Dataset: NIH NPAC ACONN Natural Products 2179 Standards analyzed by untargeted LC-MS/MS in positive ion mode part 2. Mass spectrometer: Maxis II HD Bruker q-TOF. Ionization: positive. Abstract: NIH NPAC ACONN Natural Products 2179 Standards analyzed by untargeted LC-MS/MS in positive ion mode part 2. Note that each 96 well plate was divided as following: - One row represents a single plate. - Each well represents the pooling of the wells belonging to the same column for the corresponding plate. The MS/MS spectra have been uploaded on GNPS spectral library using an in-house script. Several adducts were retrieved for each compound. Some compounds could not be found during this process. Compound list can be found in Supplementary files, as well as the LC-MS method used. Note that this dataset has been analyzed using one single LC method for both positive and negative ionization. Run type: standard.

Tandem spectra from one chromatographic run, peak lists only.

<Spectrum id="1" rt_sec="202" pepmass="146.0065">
<mz_array>70.9473 72.9374 77.9845 86.9913 87.9877 88.9686 90.9482 95.0094 95.9985 97.0065 99.0030 106.9775 108.9566 110.9566 113.0199 115.9750 116.0060 116.9099 116.9776 120.9404 123.9913 134.9176</mz_array>
<intensity_array>11 21 22 27 12 28 34 100 18 9 10 23 15 10 10 11 17 11 13 12 16 21</intensity_array>
</Spectrum>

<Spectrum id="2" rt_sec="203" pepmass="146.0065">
<mz_array>70.9582 86.0028 87.9975 88.9940 95.0070 95.9991 100.9439 104.0123 105.0075 106.9793 107.9490 108.9534 116.9081 116.9798 118.9035 119.9277 120.9217 125.0115 132.9404 134.9195 136.9177 137.9325</mz_array>
<intensity_array>40 66 16 13 100 38 11 56 13 32 19 20 10 37 14 13 14 32 17 27 65 10</intensity_array>
</Spectrum>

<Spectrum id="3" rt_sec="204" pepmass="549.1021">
<mz_array>151.0381 385.1118 396.0984 397.1092 401.1025 412.0937 413.1038 414.1089 415.1161 416.1216 441.0965 442.1024 443.1155 444.1132 457.0947 459.1126 487.1062 488.1058 503.0997 504.1021 513.0812 549.1090</mz_array>
<intensity_array>7 6 6 7 16 11 89 41 15 7 16 5 20 5 6 6 100 28 55 13 6 9</intensity_array>
</Spectrum>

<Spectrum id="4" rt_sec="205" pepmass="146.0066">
<mz_array>77.9842 86.9927 88.9703 90.9336 90.9463 91.9485 93.1225 95.0063 95.9628 96.0002 99.0050 103.9928 104.0154 105.9164 108.9599 116.0087 116.9807 123.9916 124.9898 125.9631 134.9196 138.9727</mz_array>
<intensity_array>17 55 29 20 57 14 17 73 15 100 13 13 79 12 34 29 19 15 24 18 48 24</intensity_array>
</Spectrum>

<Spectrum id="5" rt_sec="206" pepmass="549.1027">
<mz_array>151.0381 251.0713 265.0872 279.0659 323.0545 401.1049 412.0956 413.1042 414.1096 415.1160 425.1029 429.0973 441.0935 443.1133 444.1199 459.1101 487.1053 488.1100 503.0996 504.1085 513.0778 549.1081</mz_array>
<intensity_array>16 5 5 4 6 27 6 95 51 22 7 5 15 34 7 5 100 23 59 12 7 23</intensity_array>
</Spectrum>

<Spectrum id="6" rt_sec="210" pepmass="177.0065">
<mz_array>76.9985 77.9883 86.0034 86.9954 87.9957 88.9938 95.0089 95.9827 96.0058 97.0036 104.0147 105.0127 108.9938 116.0054 117.0036 117.9995 118.9949 125.0112 126.0085 138.9828 146.0081 147.0049</mz_array>
<intensity_array>7 6 34 17 4 4 100 3 46 14 48 14 10 34 10 10 3 16 7 3 6 9</intensity_array>
</Spectrum>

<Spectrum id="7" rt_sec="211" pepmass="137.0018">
<mz_array>74.0111 75.9203 76.9983 77.9866 86.0037 86.9668 86.9934 87.9940 95.0096 95.0659 95.9983 98.9907 100.9371 102.9511 104.0138 106.0095 116.0065 116.9956 117.0092 118.9474 125.0106 126.0102</mz_array>
<intensity_array>5 4 11 6 38 3 69 6 100 3 75 6 4 7 34 7 3 3 4 3 9 4</intensity_array>
</Spectrum>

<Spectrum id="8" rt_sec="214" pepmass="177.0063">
<mz_array>77.9889 86.0035 86.9997 87.9962 88.9913 91.0547 95.0088 96.0046 97.0016 104.0142 105.0124 106.9979 108.9913 116.0054 117.0037 118.0004 120.9648 125.0100 126.0098 138.0002 146.0075 147.0048</mz_array>
<intensity_array>6 22 10 4 2 3 100 28 10 38 12 3 2 17 17 9 2 17 8 2 6 7</intensity_array>
</Spectrum>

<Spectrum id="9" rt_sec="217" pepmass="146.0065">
<mz_array>70.9582 71.9573 72.9377 74.0112 86.0036 86.9920 88.9678 89.0371 90.9471 95.0085 95.9994 100.9399 104.0115 104.0347 106.0075 107.9667 116.9061 117.9116 118.9242 118.9496 120.9400 134.9214</mz_array>
<intensity_array>39 39 43 34 93 15 16 16 64 100 88 19 24 13 17 17 15 13 16 22 20 52</intensity_array>
</Spectrum>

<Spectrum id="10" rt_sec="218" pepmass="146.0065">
<mz_array>70.9566 72.9371 77.9866 79.0208 86.0038 86.9369 86.9906 87.9984 88.9148 88.9501 90.9472 95.0083 104.0144 105.0033 106.9711 107.9453 108.9557 116.0080 116.9111 116.9937 123.9912 134.9216</mz_array>
<intensity_array>43 46 21 22 43 27 21 25 28 17 74 74 17 16 19 34 18 20 77 18 17 100</intensity_array>
</Spectrum>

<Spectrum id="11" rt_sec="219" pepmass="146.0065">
<mz_array>72.9350 85.0857 86.9984 87.9943 90.9489 91.0518 94.9927 95.0073 95.9986 99.0068 100.1127 100.9428 101.9474 105.0142 107.9640 108.9587 116.9839 117.9062 118.9254 134.9224 135.9101 136.9412</mz_array>
<intensity_array>31 16 32 14 35 16 30 71 100 34 21 25 25 19 17 27 20 16 24 22 16 20</intensity_array>
</Spectrum>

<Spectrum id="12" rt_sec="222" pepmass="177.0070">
<mz_array>76.9984 77.9860 86.0027 87.0004 87.9980 91.0544 95.0087 96.0062 97.0028 104.0140 105.0100 106.0085 107.9997 108.9957 116.0060 117.0035 117.9980 118.9975 125.0124 126.0086 146.0072 147.0055</mz_array>
<intensity_array>2 4 22 11 6 4 100 24 12 41 7 3 3 7 8 3 3 2 13 6 3 6</intensity_array>
</Spectrum>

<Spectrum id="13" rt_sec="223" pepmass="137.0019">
<mz_array>75.9615 77.9869 86.0019 86.9919 87.0704 87.9264 88.9380 91.9875 95.0072 95.9974 97.0035 100.9936 101.9980 102.9495 103.9921 104.0138 106.9976 107.9929 116.0069 118.9950 120.9382 125.0102</mz_array>
<intensity_array>3 19 26 100 3 4 5 5 80 89 11 5 5 4 7 79 4 5 4 6 4 21</intensity_array>
</Spectrum>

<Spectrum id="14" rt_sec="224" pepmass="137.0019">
<mz_array>70.9206 73.9828 77.9874 78.0111 79.0153 86.0023 86.9927 87.9822 92.9824 94.9108 95.0085 95.9167 95.9660 95.9978 100.9902 101.9965 103.9838 104.0139 107.9922 116.0036 116.9962 118.9494</mz_array>
<intensity_array>3 4 32 3 2 36 52 3 2 2 100 3 2 78 3 3 4 26 3 8 8 2</intensity_array>
</Spectrum>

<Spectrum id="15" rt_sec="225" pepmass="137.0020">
<mz_array>76.9970 77.9913 78.0112 79.0174 86.0012 86.9921 87.9978 95.0083 95.9650 95.9979 96.8529 96.9890 100.9831 104.0133 104.0368 105.0133 107.9928 116.0063 116.1169 116.9075 125.0112 134.9228</mz_array>
<intensity_array>12 16 3 4 27 74 3 100 4 71 2 5 2 47 3 3 3 5 2 3 6 3</intensity_array>
</Spectrum>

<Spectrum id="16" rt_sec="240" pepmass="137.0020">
<mz_array>73.9796 76.9966 77.9861 86.0016 86.9929 87.9963 95.0088 95.9968 97.0048 100.0034 103.9119 104.0097 116.0046 116.9953 118.9473 120.0011 125.0117 134.9776</mz_array>
<intensity_array>12 13 11 42 52 12 100 53 12 12 17 38 38 11 8 15 20 8</intensity_array>
</Spectrum>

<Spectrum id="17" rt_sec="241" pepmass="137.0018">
<mz_array>76.9891 77.9906 79.0036 86.0009 86.9927 90.9468 95.0093 95.9982 97.0039 102.9489 102.9699 104.0137 110.9565 116.0046 117.8887 131.8461</mz_array>
<intensity_array>7 4 11 40 100 7 80 68 11 12 5 100 4 46 6 3</intensity_array>
</Spectrum>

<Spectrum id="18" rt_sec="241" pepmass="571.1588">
<mz_array>273.0733 299.0916 441.1417 450.0770 465.0988 478.0597 480.0988 482.0929 493.0973 494.1068 495.1081 508.1213 509.1034 510.0972 511.1387 523.1107 524.1123 525.1178 538.1246 539.1368 540.1367 571.1657</mz_array>
<intensity_array>4 15 5 5 6 4 6 4 6 4 8 9 5 5 24 11 25 15 14 55 10 100</intensity_array>
</Spectrum>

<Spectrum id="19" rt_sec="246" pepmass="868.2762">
<mz_array>175.0374 215.0685 217.0858 267.1379 285.1486 303.1597 304.1642 413.1045 414.1090 415.1184 443.1122 444.1206 487.1028 488.1055 503.0972 513.0863 531.0942 532.0991 549.1029 550.1119 815.2413 833.2388</mz_array>
<intensity_array>10 16 15 11 49 58 12 40 38 12 19 9 100 19 19 23 76 18 35 14 10 11</intensity_array>
</Spectrum>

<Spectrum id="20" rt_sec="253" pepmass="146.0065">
<mz_array>79.0261 86.0053 86.9944 87.9948 90.9277 95.0088 95.9975 96.0520 97.0320 104.0153 105.0040 106.9791 116.0033 125.0069 134.9220</mz_array>
<intensity_array>16 17 19 17 7 100 31 7 9 43 17 12 21 17 49</intensity_array>
</Spectrum>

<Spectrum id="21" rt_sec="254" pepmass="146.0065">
<mz_array>86.0039 86.9903 95.0010 96.0029 99.9884 104.0124 120.9617 123.9457 132.9285 134.9168 136.9146</mz_array>
<intensity_array>20 51 70 100 19 68 15 16 29 12 23</intensity_array>
</Spectrum>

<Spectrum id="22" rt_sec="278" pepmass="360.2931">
<mz_array>76.9537 79.0190 103.9448 105.0352 106.0835 120.9618 152.9607 163.0737 170.9639 201.0896 228.9016 234.8683 241.2346 246.8651 247.2511 253.8735 256.8778 256.8972 282.2770 282.8635 301.9015 311.2865</mz_array>
<intensity_array>13 100 10 17 21 13 23 20 10 11 12 13 15 15 24 10 11 13 58 18 12 13</intensity_array>
</Spectrum>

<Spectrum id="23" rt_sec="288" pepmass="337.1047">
<mz_array>128.9653 135.0296 149.1316 159.0447 164.9596 165.0675 182.9408 183.0297 190.9343 224.0809 272.8847 308.2375 313.2142 313.8776 337.1054</mz_array>
<intensity_array>10 9 12 10 6 7 4 10 7 7 6 10 12 12 100</intensity_array>
</Spectrum>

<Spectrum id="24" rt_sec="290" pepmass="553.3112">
<mz_array>73.0453 79.0196 91.0541 167.0677 175.0139 223.0619 225.0410 250.9898 251.0480 252.0513 269.0609 285.0045 299.0595 307.1083 308.1145 363.1730 364.1770 371.1022 419.2346 420.2399 475.3027 476.3022</mz_array>
<intensity_array>3 10 3 3 4 5 4 4 100 18 8 5 4 60 7 96 26 4 93 17 38 17</intensity_array>
</Spectrum>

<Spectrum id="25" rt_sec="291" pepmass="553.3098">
<mz_array>79.0222 80.0242 80.9484 125.0087 147.1180 225.0431 249.8038 251.0467 252.0501 285.0121 307.1087 308.1158 363.1719 364.1723 381.1838 404.2005 419.1823 419.2367 420.2381 475.3003 476.3065 553.3107</mz_array>
<intensity_array>3 5 3 3 5 6 2 75 15 2 59 11 100 7 5 2 2 64 12 23 7 2</intensity_array>
</Spectrum>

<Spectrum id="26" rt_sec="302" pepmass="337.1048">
<mz_array>74.9352 83.0864 84.9305 89.0617 109.1029 152.9472 160.0479 185.8799 187.0012 254.8722 258.9107 260.1275 291.1212 294.1474 337.1065</mz_array>
<intensity_array>6 5 12 9 10 15 10 6 10 9 5 6 7 5 100</intensity_array>
</Spectrum>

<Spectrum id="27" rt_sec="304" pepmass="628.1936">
<mz_array>73.0459 91.0572 167.0558 207.0315 223.0647 225.0432 226.0427 266.9996 281.0511 283.0320 285.0094 286.0106 297.0823 299.0630 300.0614 355.0706 356.0715 359.0271 371.1035 372.1016 429.0888 445.1214</mz_array>
<intensity_array>20 31 28 8 49 86 13 8 14 14 62 13 9 100 20 90 24 18 47 15 12 9</intensity_array>
</Spectrum>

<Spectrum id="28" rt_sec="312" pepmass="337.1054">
<mz_array>88.0770 97.0635 102.0923 109.0830 116.1075 132.9343 132.9889 154.9481 155.9531 164.9612 186.1870 201.0722 218.9047 235.1619 255.2649 256.2057 256.2656 308.8996 309.0421 313.8734 320.1576 337.1027</mz_array>
<intensity_array>12 4 5 2 7 3 7 3 2 2 5 3 3 2 5 2 100 4 3 2 3 26</intensity_array>
</Spectrum>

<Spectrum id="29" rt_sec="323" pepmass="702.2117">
<mz_array>73.0466 91.0572 149.0442 167.0554 223.0628 224.0641 225.0435 226.0453 266.9974 281.0503 285.0096 297.0820 299.0634 300.0629 355.0695 356.0710 359.0281 360.0280 371.1007 372.1025 429.0912 445.1216</mz_array>
<intensity_array>29 31 10 31 54 11 100 15 10 16 58 15 82 22 92 25 47 14 57 11 43 29</intensity_array>
</Spectrum>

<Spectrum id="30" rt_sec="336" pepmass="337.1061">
<mz_array>104.9116 123.0736 124.9309 125.0697 142.9192 152.9460 154.9554 170.9590 190.9449 216.9740 258.9604 259.0788 279.1552 296.8813 337.1070</mz_array>
<intensity_array>7 5 7 9 7 6 7 9 5 8 13 7 8 11 100</intensity_array>
</Spectrum>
